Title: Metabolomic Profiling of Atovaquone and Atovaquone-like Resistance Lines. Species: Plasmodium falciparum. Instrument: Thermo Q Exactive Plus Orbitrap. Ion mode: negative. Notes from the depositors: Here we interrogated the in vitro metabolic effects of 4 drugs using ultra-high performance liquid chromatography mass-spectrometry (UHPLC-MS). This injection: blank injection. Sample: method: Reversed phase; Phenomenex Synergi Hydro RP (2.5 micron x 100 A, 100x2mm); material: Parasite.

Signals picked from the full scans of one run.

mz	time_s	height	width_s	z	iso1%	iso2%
275.198	480	7.0e4	64	-	-	-
291.007	481	3.3e5	65	-	-	-
311.072	482	8.1e4	63	-	-	-
141.005	482	7.7e4	6	-	-	-
122.033	483	1.2e5	8	-	-	-
128.005	484	1.7e5	69	-	-	-
141.000	484	8.5e4	6	-	-	-
279.145	484	6.9e4	65	-	-	-
141.028	486	9.7e4	10	-	-	-
141.034	487	1.1e5	10	-	-	-
105.044	487	7.7e4	67	-	-	-
140.987	487	3.1e5	5	-	-	-
122.033	488	1.1e5	5	-	-	-
276.992	489	7.0e4	52	-	-	-
221.103	490	8.3e4	5	-	-	-
158.082	492	1.5e5	66	-	-	-
122.033	492	1.1e5	2	-	-	-
205.072	492	6.2e4	62	-	-	-
141.092	494	3.6e5	491	-	-	-
156.991	494	2.5e5	128	-	-	-
196.092	494	2.2e5	43	1	10	-
166.994	494	1.5e5	55	-	-	-
121.031	494	1.5e5	130	-	-	-
141.000	494	1.1e5	5	-	-	-
161.045	494	7.5e4	11	-	-	-
99.009	494	6.5e4	97	-	-	-
195.098	494	6.4e4	44	-	-	-
143.021	495	3.0e5	120	-	-	-
219.087	495	2.6e5	93	-	-	-
149.045	495	2.3e5	78	-	-	-
306.076	495	1.5e5	60	-	-	-
122.033	495	1.3e5	2	-	-	-
204.121	495	1.2e5	38	-	-	-
221.103	495	8.8e4	9	-	-	-
197.043	495	7.1e4	21	-	-	-
133.051	495	6.7e4	8	-	-	-
141.034	496	9.5e4	11	-	-	-
224.127	497	1.6e5	42	-	-	-
161.045	497	7.7e4	5	-	-	-
141.029	497	7.3e4	3	-	-	-
140.996	498	5.9e4	8	-	-	-
122.033	499	1.0e5	6	-	-	-
208.083	499	6.7e4	117	-	-	-
141.000	500	1.1e5	7	-	-	-
130.087	501	2.2e5	348	-	-	-
140.983	501	5.9e4	19	-	-	-
215.023	502	7.7e4	46	-	-	-
199.170	504	7.1e4	104	-	-	-
141.034	505	9.8e4	5	-	-	-
143.107	506	1.7e5	453	-	-	-
140.987	507	9.1e4	11	-	-	-
141.034	507	8.9e4	7	-	-	-
141.000	507	9.9e4	5	-	-	-
131.035	508	7.6e4	45	-	-	-
221.103	508	6.9e4	19	-	-	-
113.024	509	8.4e4	28	-	-	-
141.033	510	7.5e4	4	-	-	-
157.123	511	3.5e5	407	-	-	-
141.000	511	9.8e4	5	-	-	-
141.033	511	9.4e4	4	-	-	-
122.033	513	1.1e5	8	-	-	-
248.997	513	6.6e4	54	-	-	-
161.045	514	7.5e4	7	-	-	-
161.045	516	7.8e4	4	-	-	-
156.001	517	6.6e4	116	-	-	-
105.017	518	8.9e4	56	-	-	-
159.066	519	1.4e5	69	-	-	-
144.994	523	7.8e4	4	-	-	-
159.965	524	6.2e4	7	-	-	-
326.193	525	3.0e5	7	1	13	-
174.002	525	2.6e5	9	-	-	-
245.895	525	2.5e5	5	-	-	-
301.981	525	1.8e5	9	-	-	-
222.952	525	1.6e5	5	-	-	-
225.926	525	1.3e5	4	-	-	-
183.984	525	1.1e5	10	-	-	-
231.943	525	8.2e4	4	-	-	-
264.004	525	7.8e4	10	-	-	-
205.962	525	7.4e4	8	-	-	-
172.023	525	7.0e4	10	-	-	-
177.967	525	7.0e4	8	-	-	-
221.114	525	6.5e4	10	-	-	-
161.913	526	3.7e5	7	-	-	-
225.994	526	3.5e5	9	-	-	-
129.976	526	2.5e5	9	-	-	-
119.947	526	1.6e5	10	-	-	-
127.977	526	1.3e5	9	-	-	-
181.947	526	1.2e5	10	-	-	-
115.996	526	9.6e4	9	-	-	-
270.021	526	9.3e4	9	-	-	-
101.981	526	8.3e4	9	-	-	-
148.970	526	8.3e4	5	-	-	-
307.998	526	6.6e4	9	-	-	-
147.983	526	6.5e4	9	-	-	-
122.033	530	9.0e4	13	-	-	-
166.994	531	1.4e5	10	-	-	-
141.000	531	8.8e4	13	-	-	-
129.019	532	8.5e4	8	-	-	-
122.033	534	1.0e5	4	-	-	-
141.029	535	5.8e4	12	-	-	-
